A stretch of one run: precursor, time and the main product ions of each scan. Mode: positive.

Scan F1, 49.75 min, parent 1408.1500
704.6006:100 887.6920:69 705.5953:57 703.6256:56 888.6846:51 886.6378:28 718.6016:4 686.5675:4 719.7345:3 807.7618:2

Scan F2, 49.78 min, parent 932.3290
286.9915:100 914.7969:68 913.9979:42 627.6025:35 288.0597:33 699.0121:22 874.3387:21 870.8319:21 896.7866:16 347.8763:14 545.3621:14 305.0075:14 749.3951:12 854.7522:12

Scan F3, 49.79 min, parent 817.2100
798.8153:100 799.7405:100 355.3159:36 731.7488:35 184.1159:31 758.5686:30 631.6011:29 756.7782:27 518.4723:26 645.6962:23 759.6661:22 675.6257:21 782.0054:21 801.1434:18

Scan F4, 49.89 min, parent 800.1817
184.0734:100 461.2646:13 185.0773:9 782.6793:8 341.3052:8 125.0000:5 195.0025:4 616.5308:4 120.9667:4 339.2878:3 95.0858:3 109.1015:3 398.3412:3 400.3584:3

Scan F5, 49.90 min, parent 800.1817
782.6860:100 461.2580:79 781.6648:72 740.4703:27 184.0005:22 741.5035:19 462.3129:18 628.6637:15 783.6761:11 416.3554:11 459.3337:11 764.7623:10 763.6757:9 615.6108:8

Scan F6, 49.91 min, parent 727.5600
668.4898:100 544.4975:81 543.4948:28 727.5631:22 667.4868:18 542.4909:12 146.9819:10

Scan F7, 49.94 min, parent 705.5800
184.0735:100 185.0771:27 186.0779:11 125.0000:3

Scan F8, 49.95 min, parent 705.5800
184.1005:100 185.0563:31 687.6992:18 186.0678:14

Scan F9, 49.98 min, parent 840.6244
655.5829:100 782.5934:75 183.9629:33 822.6725:18 781.6226:10 570.3849:8 654.5967:6 641.6334:5 821.6818:5 808.5465:5 653.6330:5 657.6417:4 823.6956:4 554.3119:4

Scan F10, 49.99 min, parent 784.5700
183.9955:100 184.9691:24 185.9437:9 766.6387:7 726.6180:6 765.7380:4 643.5474:4 725.5510:3

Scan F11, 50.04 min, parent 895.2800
876.8103:100 877.7889:96 835.6317:61 651.6805:58 859.4386:43 836.5531:40 635.6113:29 371.1356:21 445.2315:20 839.6475:18 430.2726:18 709.8424:17 710.7002:17 711.7214:16

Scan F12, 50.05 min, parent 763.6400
622.5441:100 578.5574:68 745.6644:35 184.0320:25 623.2667:11 705.6095:10 720.5876:9 746.6990:9 621.7253:8 577.5636:8 733.7137:7 704.6211:6 719.7740:5 703.6503:3

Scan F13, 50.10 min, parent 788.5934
603.5505:100 647.5332:70 730.5723:15 183.9533:13 770.4592:10 729.4410:7 604.3578:4 745.5122:3

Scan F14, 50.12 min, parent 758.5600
183.9748:100 184.9685:25 503.0768:14 280.9635:12 740.5394:10 185.9418:9 429.0729:8 699.5587:7 355.0032:3 741.3683:2

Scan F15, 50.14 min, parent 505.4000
487.4286:100 460.4009:52 489.2189:26 447.3275:16 281.1798:14 486.5291:10 446.2630:10 496.9746:10 445.2795:10 373.0420:8 415.2091:8 283.0977:7 417.4795:6 424.4708:6

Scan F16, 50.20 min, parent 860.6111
675.6074:100 842.5773:76 603.7223:24 773.5780:20 801.5542:20 653.6405:18 258.0230:18 843.8281:15 759.6742:13 824.7904:12 802.9283:12 800.6302:8 815.6622:8 811.6610:7

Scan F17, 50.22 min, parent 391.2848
279.1035:100 148.9832:97 113.0904:37 261.0836:20 166.9678:17 373.2747:11 374.3300:3 328.2872:2 279.9178:2

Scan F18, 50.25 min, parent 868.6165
683.6544:100 611.6957:77 258.0616:72 850.6793:64 810.6180:34 781.5968:33 767.7307:33 653.6639:29 725.7729:19 770.6163:19 564.3065:18 627.7189:18 805.5317:17 809.1012:17

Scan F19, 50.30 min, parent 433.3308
275.1017:100 289.0950:91 141.1090:60 127.0713:56 320.9632:47 322.9812:39 415.3596:34 85.1030:30 293.1871:29 307.2405:21 148.9820:18 414.4184:13 416.3869:10 318.8660:8

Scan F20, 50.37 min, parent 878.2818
355.0564:100 815.1659:51 371.0491:38 429.0651:35 503.0265:27 445.0903:27 281.0240:22 577.1659:12 340.9999:10 819.5948:9 519.2328:7 267.0267:7 297.1758:6 860.5916:4

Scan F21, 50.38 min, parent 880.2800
357.1211:100 355.0776:94 817.3704:80 356.2026:65 505.2223:39 281.2412:38 504.2187:32 816.7533:31 793.5676:29 447.2273:26 578.9980:24 282.1173:24 341.1499:23 373.1208:23

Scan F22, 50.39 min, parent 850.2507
815.1741:100 355.0714:55 445.0776:21 503.1205:19 371.0510:16 429.1052:15 577.2337:12 281.1063:10 341.0555:7 519.1246:7 813.9980:5 267.0387:4 799.2767:4 184.0649:3

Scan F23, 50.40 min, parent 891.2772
873.8130:100 872.9128:95 625.5012:54 831.8802:40 827.8546:30 831.0846:27 833.7101:26 801.5062:25 805.6223:22 650.5311:19 803.6240:18 611.5973:17 832.6833:16 684.6010:16

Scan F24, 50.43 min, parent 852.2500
817.1510:100 355.0565:29 357.1050:26 356.0693:16 445.1752:13 505.2486:12 793.6438:12 579.2896:11 447.2369:9 429.1592:8 371.2094:7 834.6903:7 815.8237:6 431.2042:6

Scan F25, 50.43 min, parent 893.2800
875.9888:100 503.1464:66 727.8123:58 633.7240:56 856.6993:54 795.7183:54 874.8792:49 802.3368:45 726.7114:44 805.6538:44 609.5704:42 707.5532:40 848.9504:37 529.5511:32

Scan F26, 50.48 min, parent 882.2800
819.3256:100 356.9721:91 795.6251:66 356.0761:47 358.1349:38 794.5695:38 355.0439:37 822.6217:37 824.6998:33 864.5870:31 697.6584:28 505.1806:28 431.0860:22 359.1077:22

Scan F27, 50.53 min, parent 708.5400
184.0736:100 185.0772:27 186.0779:12 125.0000:3

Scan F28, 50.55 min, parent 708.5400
184.0247:100 185.0154:32 185.9988:12 663.5088:3

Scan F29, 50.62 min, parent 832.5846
184.0011:100 355.0400:26 647.5415:18 731.5448:14 221.9686:9 814.7277:8 281.0056:7 565.1920:5 745.5582:5 503.1555:4 356.1248:3 429.1975:3 446.2906:3 592.4001:3

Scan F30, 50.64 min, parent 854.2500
184.0733:100 671.4996:29 146.9819:15 124.9999:5 468.0864:3 415.9755:3 704.3923:3 182.9356:3 822.5296:3 822.6971:2 307.9575:2 237.9271:2 456.3086:2

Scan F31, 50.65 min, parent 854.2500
795.6184:100 819.2223:40 671.5758:17 836.5573:15 183.9661:14 794.3447:13 357.0985:9 669.5176:7 818.3691:7 767.2646:6 355.9698:6 358.0335:5 837.4513:5 506.1512:5

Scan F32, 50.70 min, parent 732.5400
184.0287:100 185.0148:18 673.5048:12 186.0883:7 714.6025:4 715.5900:4 549.4955:3 672.6812:3 450.3542:2 478.3813:2

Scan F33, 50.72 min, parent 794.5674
184.0123:100 653.6429:30 577.5856:26 735.5371:14 776.7509:13 403.3648:6 731.8392:4 695.5316:3 749.5911:3 736.6050:3 699.4712:2 777.6438:2 609.5175:2 482.2947:2

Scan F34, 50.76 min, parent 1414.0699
707.5773:100 706.5873:61 708.5695:59 721.5757:13 720.5671:8 722.6010:7 890.7255:7 1355.0822:5 891.7139:5 889.6115:4 792.8217:2

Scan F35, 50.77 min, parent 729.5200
146.9820:100 524.4761:41 546.4580:38 184.0735:23 670.4499:10 523.4724:9 545.4548:8 147.9855:6 729.5242:4 95.0858:3 414.2097:2

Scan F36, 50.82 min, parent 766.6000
721.4777:100 184.0378:65 625.5878:55 707.5363:43 708.5406:22 661.4744:13 583.5686:13 748.6860:11 496.3705:9 749.5369:7 624.6132:6 364.2766:6 184.8698:6 665.5530:5

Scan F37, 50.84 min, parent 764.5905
184.0734:100 624.5062:14 185.0769:13 337.2729:3 339.2973:3 125.0008:2

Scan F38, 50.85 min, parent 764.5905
624.5677:100 707.5763:46 183.9704:15 747.6041:10 623.6923:9 706.5625:9 720.6102:4 702.5375:2 625.3851:2 729.5393:2

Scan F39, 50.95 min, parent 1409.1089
889.6378:100 706.5513:80 703.6274:60 720.7219:10 717.7322:4 890.5825:3 809.7266:3

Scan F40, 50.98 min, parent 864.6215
806.6152:100 679.7290:69 846.7620:35 728.6606:24 801.5432:21 540.6783:16 604.5691:8 805.6278:6 653.8167:5 563.0457:5 819.5280:5 807.6460:4 681.6713:4 430.7918:4

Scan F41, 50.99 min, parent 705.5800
183.9855:100 185.0358:29 687.6274:13 186.0680:4 536.6537:2 531.3464:2 628.7730:2

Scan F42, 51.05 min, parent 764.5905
706.5970:100 623.5393:94 184.0219:15 579.7242:4 746.6447:2

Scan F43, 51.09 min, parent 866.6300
681.7164:100 848.7872:70 807.5134:51 808.6055:50 803.4991:40 828.5394:19 478.4200:17 806.7725:15 729.6584:13 786.0160:13 680.8905:13 565.1716:12 695.5442:12 728.6205:11

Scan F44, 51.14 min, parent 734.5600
184.0416:100 185.0287:28 186.0146:11

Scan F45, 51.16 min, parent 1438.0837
732.5786:100 706.5554:88 746.5918:16 720.5831:13 915.6075:7 889.6620:6 1379.2262:5 707.3560:4

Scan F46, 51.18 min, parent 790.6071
184.0734:100 649.5192:13 363.2894:11 605.5488:5 264.2693:4 95.0856:3 124.9999:3 93.0701:3 262.2536:3 203.1792:2 105.0701:2 109.1016:2 91.0546:2 185.0775:2

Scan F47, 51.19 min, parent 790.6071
649.5457:100 605.6117:49 732.6202:20 183.9917:8 772.5853:6 650.5101:3 731.5359:3

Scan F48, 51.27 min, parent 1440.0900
733.5741:100 707.5951:86 734.5674:62 706.5898:58 732.5942:57 708.5798:49 747.5919:17 721.5884:14 720.6757:9 748.7077:9 1381.1204:9 722.5906:7 746.5642:6 890.6719:6

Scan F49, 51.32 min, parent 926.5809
908.7208:100 866.6600:72 478.5579:23 479.5121:21 867.7112:19 807.6552:19 727.5801:19 693.6544:18 676.6046:18 770.7892:16 584.8196:16 743.7135:16 550.3819:15 890.6815:15

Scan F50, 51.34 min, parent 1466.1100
733.6151:100 732.6327:57 734.5835:54 747.5940:15 748.6667:10 746.6118:7 1407.0791:6 916.6742:6 917.6641:4 915.5981:3 735.2650:2

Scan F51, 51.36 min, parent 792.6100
651.5587:100 734.5930:90 623.5055:82 774.5637:74 183.9857:59 733.5969:50 607.5966:48 650.5292:14 756.2794:11 606.6416:10 775.5708:9 605.6760:9 649.5331:9 624.5479:8

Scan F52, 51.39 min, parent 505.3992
487.4946:100 460.3077:55 488.4652:46 283.0673:40 489.2130:30 280.9878:28 445.3466:19 459.3402:18 184.0807:16 418.2072:14 496.8534:14 469.4767:13 442.2625:12 416.9994:12

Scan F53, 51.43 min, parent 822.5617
804.6086:100 183.9976:94 764.6168:54 763.5623:24 762.5935:23 637.6595:12 478.4473:10 805.6610:9 450.3518:8 746.5369:7 496.4768:7 639.6618:6 681.6492:5 605.6602:5

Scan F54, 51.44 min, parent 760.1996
184.0734:100 355.0703:54 359.0291:17 285.0101:17 299.0623:16 281.0515:12 223.0635:11 341.0182:11 225.0432:6 185.0769:5 429.0902:5 149.0452:5 266.9999:3 212.1054:2

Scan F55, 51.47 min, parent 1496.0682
764.6467:100 765.6668:87 1130.9432:57 749.5897:57 732.4967:41 748.6262:37 707.5115:34 791.7849:21 768.1357:18 747.4055:18 763.8031:17 947.8231:15 754.5406:15 731.7145:14

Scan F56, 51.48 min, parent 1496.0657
748.7094:100 764.5591:82 732.6481:47 1129.6361:41 1437.1415:20 762.8140:18 747.6063:12 778.7042:12 706.5918:11 746.6520:11 915.6721:10 763.6299:10 765.1803:9 804.5775:8

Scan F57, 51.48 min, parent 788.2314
184.0733:100 646.4895:59 164.0083:31 120.9662:27 647.4932:24 603.5342:20 624.5063:17 625.5099:7 95.0857:6 645.4816:4 109.1011:4 104.1070:4 124.9998:4 355.0693:4

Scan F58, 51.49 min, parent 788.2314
744.5107:100 646.5502:84 603.5807:54 647.5341:37 745.5352:29 371.0821:21 728.5452:18 355.0499:17 729.5365:13 743.7441:11 445.0796:11 183.9739:9 664.5973:7 645.5553:7

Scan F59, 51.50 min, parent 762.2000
373.0597:100 371.0393:90 357.0310:79 355.0253:77 447.1167:54 372.0598:49 356.0330:41 183.9839:39 445.0749:32 702.6211:29 431.0544:29 744.6007:27 446.1313:23 429.0459:19

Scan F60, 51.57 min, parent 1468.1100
184.0734:100 185.0770:20 186.0778:11 124.9998:5

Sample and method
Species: Mus musculus
MS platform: LTQ Orbitrap Velos
Study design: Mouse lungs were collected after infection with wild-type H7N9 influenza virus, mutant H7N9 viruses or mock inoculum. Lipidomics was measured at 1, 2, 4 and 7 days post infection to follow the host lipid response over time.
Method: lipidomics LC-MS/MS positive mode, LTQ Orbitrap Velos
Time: 4 days
Material: lung
Study: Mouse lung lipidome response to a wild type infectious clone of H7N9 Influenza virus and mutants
